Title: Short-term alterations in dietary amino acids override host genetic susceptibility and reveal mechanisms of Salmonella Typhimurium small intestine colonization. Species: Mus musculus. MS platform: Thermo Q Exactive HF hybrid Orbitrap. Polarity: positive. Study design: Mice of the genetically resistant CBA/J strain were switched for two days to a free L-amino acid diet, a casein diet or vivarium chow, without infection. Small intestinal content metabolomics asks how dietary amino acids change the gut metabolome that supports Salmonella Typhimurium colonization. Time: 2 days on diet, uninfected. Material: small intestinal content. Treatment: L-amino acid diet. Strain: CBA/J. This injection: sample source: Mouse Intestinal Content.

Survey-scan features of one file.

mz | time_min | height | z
111.0552 | 9.99 | 9.5e5 | -
285.1192 | 10.00 | 1.9e6 | 1
309.1552 | 10.00 | 4.8e5 | -
156.0768 | 10.00 | 8.9e5 | -
337.1831 | 10.01 | 2.0e6 | 1
310.1629 | 10.01 | 4.4e5 | -
337.1878 | 10.01 | 7.3e5 | -
732.8688 | 10.01 | 3.0e5 | -
335.1560 | 10.02 | 2.6e6 | -
292.1695 | 10.02 | 3.4e5 | -
276.1553 | 10.02 | 1.9e6 | -
205.1183 | 10.03 | 4.4e5 | -
683.3955 | 10.03 | 4.2e5 | 2
309.1740 | 10.03 | 4.0e5 | -
262.1509 | 10.03 | 1.4e6 | -
673.3358 | 10.04 | 3.3e6 | -
291.1661 | 10.04 | 2.4e6 | -
84.2916 | 10.04 | 2.1e6 | -
359.1534 | 10.04 | 8.9e5 | 1
267.1563 | 10.04 | 8.8e5 | 1
289.1505 | 10.04 | 6.4e5 | -
175.1190 | 10.05 | 9.1e5 | -
130.0975 | 10.05 | 3.0e6 | 1
84.2924 | 10.06 | 2.1e6 | -
309.1569 | 10.06 | 6.9e5 | -
289.1616 | 10.06 | 4.8e5 | -
305.1454 | 10.06 | 3.0e5 | -
310.1630 | 10.06 | 6.7e5 | -
275.1712 | 10.06 | 6.4e5 | -
390.0828 | 10.06 | 3.9e5 | -
674.3394 | 10.07 | 9.0e5 | -
130.0975 | 10.08 | 3.0e6 | -
337.1618 | 10.08 | 1.7e6 | -
353.1668 | 10.08 | 2.9e5 | -
309.1548 | 10.08 | 6.7e5 | -
338.7450 | 10.08 | 6.3e5 | -
335.6088 | 10.08 | 6.2e5 | -
336.1594 | 10.08 | 4.0e5 | -
335.6021 | 10.08 | 3.1e5 | 1
338.7519 | 10.08 | 2.9e5 | -
340.1791 | 10.09 | 5.7e5 | -
337.1835 | 10.09 | 1.8e6 | 1
310.1630 | 10.09 | 6.9e5 | -
645.3300 | 10.09 | 6.5e5 | -
337.1457 | 10.09 | 4.6e5 | -
290.1458 | 10.10 | 6.7e5 | -
92.0372 | 10.10 | 3.3e5 | -
337.1979 | 10.10 | 3.2e5 | -
84.0812 | 10.12 | 1.2e6 | -
310.1631 | 10.12 | 9.3e5 | -
667.3117 | 10.12 | 3.0e5 | 1
309.1548 | 10.13 | 1.1e6 | -
335.6797 | 10.13 | 3.6e5 | -
84.0812 | 10.14 | 1.2e6 | -
77.2898 | 10.14 | 1.0e6 | -
805.8903 | 10.14 | 4.1e5 | -
676.3258 | 10.14 | 3.1e5 | 1
309.1738 | 10.15 | 8.1e5 | -
474.2564 | 10.16 | 2.7e5 | -
84.0812 | 10.16 | 1.4e6 | -
310.1631 | 10.16 | 1.4e6 | -
77.2898 | 10.17 | 1.2e6 | -
309.1757 | 10.17 | 1.2e6 | -
805.3888 | 10.17 | 4.6e5 | 1
234.1448 | 10.18 | 2.1e6 | -
430.1554 | 10.18 | 1.1e6 | 1
262.1397 | 10.18 | 8.1e5 | -
102.0914 | 10.18 | 4.2e5 | -
309.1885 | 10.19 | 3.7e5 | -
309.1452 | 10.19 | 3.3e5 | -
309.1754 | 10.19 | 1.4e6 | 1
261.1557 | 10.20 | 2.3e6 | 1
401.0607 | 10.20 | 5.4e5 | 1
130.0863 | 10.20 | 4.5e5 | -
256.1179 | 10.20 | 2.8e5 | 1
310.1632 | 10.21 | 1.6e6 | -
320.1814 | 10.22 | 1.7e6 | 1
618.3273 | 10.22 | 1.0e6 | 1
274.1284 | 10.22 | 5.8e5 | 1
310.5467 | 10.22 | 4.4e5 | -
84.0812 | 10.22 | 1.8e6 | 1
289.1617 | 10.22 | 6.2e5 | -
307.7932 | 10.22 | 4.6e5 | -
77.2898 | 10.23 | 1.6e6 | -
639.3057 | 10.23 | 9.3e5 | 1
454.2041 | 10.23 | 3.0e5 | -
311.1694 | 10.23 | 2.8e6 | 1
310.1632 | 10.23 | 1.7e6 | -
147.1128 | 10.23 | 5.9e5 | -
307.1499 | 10.23 | 1.3e6 | -
362.0768 | 10.23 | 4.4e5 | -
273.1444 | 10.24 | 2.1e6 | 1
331.1474 | 10.24 | 1.8e6 | 1
128.0706 | 10.24 | 3.3e5 | -
309.1879 | 10.24 | 3.2e5 | -
77.2906 | 10.26 | 6.3e5 | -
309.1821 | 10.26 | 4.1e5 | -
77.2902 | 10.27 | 1.6e6 | -
626.2877 | 10.27 | 5.3e5 | 1
309.1568 | 10.28 | 8.9e5 | -
403.2047 | 10.28 | 2.9e5 | -
295.1501 | 10.29 | 3.3e5 | -
308.1815 | 10.30 | 9.3e5 | -
243.0270 | 10.30 | 6.3e5 | -
572.2422 | 10.31 | 1.2e6 | 1
846.3080 | 10.32 | 7.4e5 | -
319.1610 | 10.32 | 7.2e5 | 1
415.1821 | 10.32 | 5.8e5 | -
340.1115 | 10.32 | 2.7e5 | -
298.1874 | 10.33 | 3.2e5 | -
847.3114 | 10.33 | 2.9e5 | 1
110.0086 | 10.34 | 3.4e6 | -
499.2245 | 10.34 | 1.4e6 | 1
128.0192 | 10.34 | 2.6e6 | -
851.2643 | 10.34 | 1.2e6 | 1
679.8257 | 10.34 | 3.2e5 | 2
153.0329 | 10.35 | 2.4e6 | -
155.0302 | 10.35 | 2.0e6 | -
82.5376 | 10.35 | 9.4e5 | -
162.0761 | 10.35 | 6.3e5 | -
157.0278 | 10.35 | 3.8e5 | -
169.0459 | 10.36 | 2.7e6 | -
73.5318 | 10.36 | 6.0e5 | -
132.0142 | 10.36 | 4.5e5 | -
112.0061 | 10.36 | 3.4e6 | -
377.1403 | 10.36 | 6.8e5 | 1
405.1464 | 10.37 | 3.7e5 | -
151.0316 | 10.37 | 3.0e5 | -
123.0403 | 10.37 | 2.6e6 | -
82.0143 | 10.37 | 1.2e6 | -
130.0169 | 10.38 | 1.2e6 | -
94.0453 | 10.38 | 1.9e6 | -
146.0299 | 10.38 | 5.9e5 | 1
125.0379 | 10.38 | 4.3e5 | -
445.1151 | 10.39 | 7.0e5 | 1
112.0127 | 10.40 | 3.3e5 | -
73.5318 | 10.40 | 1.9e6 | -
338.9698 | 10.40 | 1.7e6 | 1
309.9742 | 10.40 | 1.0e6 | -
410.9229 | 10.40 | 6.9e5 | -
269.0104 | 10.40 | 5.9e5 | 1
357.9770 | 10.40 | 5.5e5 | 1
150.0513 | 10.40 | 4.3e5 | -
311.9717 | 10.40 | 4.2e5 | -
184.9599 | 10.40 | 3.6e5 | -
83.0150 | 10.40 | 3.1e5 | -
339.9666 | 10.41 | 1.6e6 | 1
378.9956 | 10.41 | 1.2e6 | 1
355.9796 | 10.41 | 1.2e6 | -
283.0260 | 10.41 | 1.0e6 | 1
83.0380 | 10.41 | 5.9e5 | -
496.9083 | 10.41 | 5.0e5 | -
124.0411 | 10.41 | 4.8e5 | -
310.9748 | 10.41 | 4.4e5 | 1
426.9528 | 10.41 | 3.8e5 | 1
498.9054 | 10.41 | 3.3e5 | -
92.0372 | 10.41 | 3.1e5 | -
82.0143 | 10.41 | 1.9e6 | 1
243.0002 | 10.41 | 1.3e6 | 1
268.9478 | 10.41 | 8.8e5 | -
227.9840 | 10.41 | 3.7e5 | -
173.0408 | 10.41 | 3.6e5 | -
94.0453 | 10.41 | 2.3e6 | -
156.0309 | 10.41 | 9.3e5 | 1
296.9426 | 10.41 | 8.5e5 | -
356.9802 | 10.41 | 5.3e5 | 1
298.9401 | 10.41 | 3.5e5 | 1
497.9092 | 10.41 | 3.4e5 | -
226.9872 | 10.41 | 3.3e5 | 1
297.9432 | 10.41 | 3.2e5 | -
183.9632 | 10.41 | 3.0e5 | -
130.0168 | 10.42 | 1.5e6 | 1
423.9545 | 10.42 | 1.4e6 | -
129.0200 | 10.42 | 1.4e6 | -
153.0394 | 10.42 | 7.4e5 | -
424.9553 | 10.42 | 7.4e5 | -
425.9515 | 10.42 | 6.3e5 | -
268.0135 | 10.42 | 5.1e5 | 1
380.9930 | 10.42 | 4.6e5 | -
382.9279 | 10.42 | 4.3e5 | -
412.9200 | 10.42 | 4.1e5 | 1
411.9237 | 10.42 | 4.0e5 | -
286.9583 | 10.42 | 2.9e5 | -
74.5305 | 10.42 | 2.9e5 | -
157.0278 | 10.42 | 1.1e6 | -
109.0246 | 10.42 | 8.2e5 | 1
171.0434 | 10.42 | 8.1e5 | -
146.0299 | 10.42 | 7.5e5 | -
83.5363 | 10.42 | 6.2e5 | -
267.0193 | 10.42 | 4.8e5 | -
270.9454 | 10.42 | 3.8e5 | -
269.9484 | 10.42 | 3.5e5 | -
95.0441 | 10.42 | 3.3e5 | -
451.9494 | 10.42 | 3.3e5 | -
341.9642 | 10.42 | 3.2e5 | -
94.5458 | 10.42 | 2.9e5 | -
73.5318 | 10.43 | 1.8e6 | -
192.0618 | 10.43 | 1.0e6 | -
170.0466 | 10.43 | 7.1e5 | 1
125.0379 | 10.43 | 6.0e5 | -
84.0118 | 10.43 | 3.8e5 | -
129.0225 | 10.43 | 3.5e5 | -
164.0669 | 10.43 | 3.5e5 | 1
224.9924 | 10.43 | 3.5e5 | -
91.5427 | 10.43 | 3.1e5 | -
285.0236 | 10.43 | 2.8e5 | -
100.0245 | 10.43 | 3.5e5 | -
314.9531 | 10.44 | 4.1e5 | -
83.0392 | 10.44 | 3.2e5 | -
182.9624 | 10.44 | 1.2e6 | -
200.9730 | 10.44 | 5.4e5 | -
123.0402 | 10.46 | 2.8e6 | -
333.1323 | 10.46 | 3.7e5 | -
123.0402 | 10.48 | 2.6e6 | -
332.1378 | 10.48 | 2.9e5 | 1
123.0403 | 10.49 | 2.6e6 | -
331.1348 | 10.49 | 2.7e6 | 1
130.0169 | 10.49 | 1.1e6 | -
316.9774 | 10.51 | 4.0e5 | 1
202.9972 | 10.52 | 1.1e6 | 1
82.5376 | 10.54 | 1.3e6 | -
310.1630 | 10.55 | 3.0e5 | -
155.0302 | 10.56 | 1.8e6 | -
298.0525 | 10.56 | 3.6e5 | -
74.0964 | 10.57 | 3.1e6 | -
128.0192 | 10.58 | 2.4e6 | -
310.1631 | 10.58 | 5.4e5 | -
309.1532 | 10.59 | 6.1e5 | -
118.0861 | 10.60 | 9.8e5 | -
309.1759 | 10.62 | 7.1e5 | 1
310.1632 | 10.62 | 8.6e5 | -
77.2898 | 10.62 | 7.4e5 | -
639.2927 | 10.63 | 2.8e5 | 1
225.1233 | 10.63 | 2.9e5 | -
273.1444 | 10.64 | 1.3e6 | -
685.3516 | 10.65 | 2.8e5 | 1
246.1336 | 10.65 | 4.9e5 | 1
291.1549 | 10.66 | 1.9e6 | 1
310.1632 | 10.66 | 8.9e5 | -
617.3236 | 10.66 | 7.3e5 | 1
77.2905 | 10.66 | 3.6e5 | -
331.1473 | 10.66 | 2.8e6 | -
77.2898 | 10.66 | 7.6e5 | -
118.0861 | 10.66 | 9.6e5 | -
293.1354 | 10.67 | 3.5e5 | 1
332.1506 | 10.68 | 3.9e5 | -
414.1616 | 10.69 | 2.8e5 | 1
118.0861 | 10.70 | 9.3e5 | -
309.1570 | 10.72 | 3.4e5 | -
146.1652 | 10.72 | 9.6e5 | -
312.1775 | 10.72 | 4.1e5 | -
118.0861 | 10.73 | 9.7e5 | -
125.9862 | 10.73 | 4.8e5 | -
74.0964 | 10.73 | 3.3e6 | -
151.0353 | 10.73 | 8.7e5 | -
434.2131 | 10.73 | 2.2e6 | 1
146.1652 | 10.73 | 1.0e6 | -
118.0861 | 10.74 | 1.1e6 | -
406.2181 | 10.74 | 3.7e5 | -
118.0861 | 10.77 | 9.9e5 | -
134.0812 | 10.77 | 3.5e5 | -
125.9862 | 10.77 | 4.7e5 | -
151.0353 | 10.78 | 5.9e5 | -
146.1652 | 10.79 | 1.9e6 | -
325.1603 | 10.80 | 3.1e5 | -
282.1182 | 10.81 | 3.4e5 | -
280.1390 | 10.81 | 3.7e5 | -
146.1652 | 10.82 | 2.8e6 | -
118.0861 | 10.82 | 1.0e6 | -
328.1389 | 10.82 | 4.3e5 | -
667.2287 | 10.83 | 1.8e6 | 1
1008.3605 | 10.83 | 9.9e5 | 1
278.1234 | 10.83 | 8.1e5 | -
690.2140 | 10.83 | 4.2e5 | 1
649.2181 | 10.83 | 3.3e5 | 1
1013.3162 | 10.83 | 3.3e5 | 1
129.1385 | 10.83 | 3.7e5 | -
325.1127 | 10.83 | 3.2e5 | 1
125.9862 | 10.83 | 5.5e5 | -
151.0353 | 10.83 | 4.9e5 | -
92.0372 | 10.83 | 2.7e5 | -
102.1278 | 10.84 | 3.6e5 | -
689.2106 | 10.84 | 1.5e6 | -
74.0964 | 10.85 | 3.4e6 | -
118.0861 | 10.85 | 9.8e5 | -
481.1857 | 10.85 | 3.5e5 | -
162.0761 | 10.85 | 6.4e5 | -
129.1386 | 10.85 | 4.6e5 | -
480.1822 | 10.87 | 1.7e6 | -
284.1716 | 10.87 | 2.1e6 | -
118.0861 | 10.89 | 9.7e5 | -
125.9862 | 10.89 | 6.1e5 | -
129.1386 | 10.90 | 5.1e5 | -
355.2086 | 10.90 | 3.1e5 | 1
118.0861 | 10.90 | 9.9e5 | -
370.0736 | 10.93 | 1.4e6 | 1
147.1685 | 10.93 | 4.0e5 | -
151.0353 | 10.93 | 3.5e5 | -
116.0705 | 10.94 | 3.1e5 | -
442.1060 | 10.94 | 4.9e5 | -
147.1690 | 10.94 | 3.3e5 | -
438.2082 | 10.95 | 2.0e6 | 1
129.1386 | 10.96 | 5.0e5 | -
134.0812 | 10.96 | 3.4e5 | -
102.1278 | 10.96 | 3.3e5 | -
336.1876 | 10.97 | 7.0e5 | -
470.2345 | 10.98 | 3.3e5 | -
162.0761 | 11.00 | 5.9e5 | -
129.1386 | 11.00 | 4.5e5 | -
74.0964 | 11.01 | 3.2e6 | -
134.0812 | 11.01 | 3.4e5 | -
125.9863 | 11.03 | 8.0e5 | -
471.2340 | 11.03 | 3.4e5 | 1
450.2081 | 11.04 | 4.3e5 | 1
102.1278 | 11.04 | 3.5e5 | -
125.9862 | 11.05 | 8.4e5 | -
167.0128 | 11.05 | 3.6e5 | -
941.4292 | 11.05 | 2.8e5 | 1
118.0861 | 11.05 | 9.9e5 | -
471.1984 | 11.05 | 3.3e5 | -
385.2192 | 11.07 | 8.6e5 | 1
146.1652 | 11.07 | 3.1e6 | -
162.0761 | 11.07 | 5.8e5 | -
883.4395 | 11.08 | 3.1e5 | 2
118.0862 | 11.08 | 9.8e5 | -
117.8024 | 11.08 | 3.4e5 | -
246.1336 | 11.09 | 8.4e5 | -
452.2238 | 11.09 | 7.8e5 | 1
413.2129 | 11.09 | 7.0e5 | -
308.1815 | 11.09 | 3.3e5 | 1
275.2078 | 11.10 | 6.2e5 | -
303.2138 | 11.10 | 5.8e5 | 1
474.2056 | 11.10 | 3.6e5 | 1
723.3707 | 11.10 | 3.1e5 | 3
125.9862 | 11.10 | 3.3e6 | -
84.9601 | 11.11 | 2.4e6 | -
143.9969 | 11.12 | 2.4e6 | -
90.5262 | 11.12 | 5.7e5 | -
214.9176 | 11.12 | 1.9e6 | -
102.0339 | 11.12 | 2.8e5 | -
185.0235 | 11.13 | 1.3e6 | -
90.5262 | 11.14 | 1.3e6 | -
88.9530 | 11.14 | 5.2e5 | -
185.0235 | 11.15 | 2.3e6 | -
81.5211 | 11.15 | 1.0e6 | -
74.0964 | 11.15 | 3.1e6 | -
171.0057 | 11.15 | 5.4e5 | -
74.0964 | 11.16 | 2.8e6 | -
510.1689 | 11.16 | 3.4e5 | -
129.9792 | 11.17 | 1.3e6 | 1
734.7488 | 11.17 | 3.6e5 | -
90.5262 | 11.17 | 2.1e6 | -
168.0162 | 11.17 | 1.4e6 | 1
171.0077 | 11.17 | 1.3e6 | -
403.9124 | 11.17 | 4.1e5 | 1
426.9285 | 11.17 | 3.3e5 | -
639.1231 | 11.17 | 3.2e5 | -
348.8682 | 11.17 | 2.7e5 | -
129.9809 | 11.18 | 2.3e6 | 1
386.9051 | 11.18 | 2.9e5 | 1
232.9282 | 11.18 | 2.1e6 | 1
474.8333 | 11.18 | 2.0e6 | 1
218.9105 | 11.18 | 6.7e5 | -
70.0126 | 11.18 | 6.0e5 | -
79.0182 | 11.18 | 3.1e5 | -
273.9546 | 11.19 | 2.1e6 | -
81.5211 | 11.19 | 1.4e6 | -
362.8858 | 11.19 | 8.0e5 | -
88.9530 | 11.19 | 7.2e5 | -
259.9367 | 11.19 | 5.3e5 | -
296.9706 | 11.19 | 2.2e6 | -
604.7911 | 11.19 | 6.6e5 | 1
515.8599 | 11.19 | 5.3e5 | -
185.0234 | 11.19 | 2.6e6 | 1
509.1654 | 11.19 | 1.6e6 | -
168.0162 | 11.19 | 1.4e6 | 1
97.9915 | 11.19 | 1.1e6 | -
102.9703 | 11.19 | 4.5e5 | -
208.0394 | 11.19 | 4.4e5 | 1
99.5313 | 11.19 | 4.4e5 | -
139.0179 | 11.19 | 2.8e5 | -
129.9792 | 11.20 | 1.3e6 | -
102.0340 | 11.20 | 7.2e5 | -
282.9049 | 11.20 | 3.2e5 | -
81.5211 | 11.20 | 1.4e6 | -
85.9635 | 11.20 | 2.9e5 | -
74.0964 | 11.21 | 3.1e6 | -
255.0863 | 11.21 | 6.5e5 | -
596.1707 | 11.22 | 9.5e5 | 1
162.0761 | 11.23 | 5.9e5 | -
615.1441 | 11.23 | 3.5e5 | 1
116.0705 | 11.23 | 3.1e5 | -
129.9792 | 11.24 | 9.3e5 | -
596.6724 | 11.24 | 4.6e5 | -
74.0964 | 11.25 | 3.0e6 | -
162.0762 | 11.26 | 5.5e5 | -
74.0964 | 11.26 | 3.1e6 | -
185.0235 | 11.28 | 1.1e6 | -
129.9812 | 11.29 | 1.0e6 | -
243.6554 | 11.29 | 4.6e5 | 2
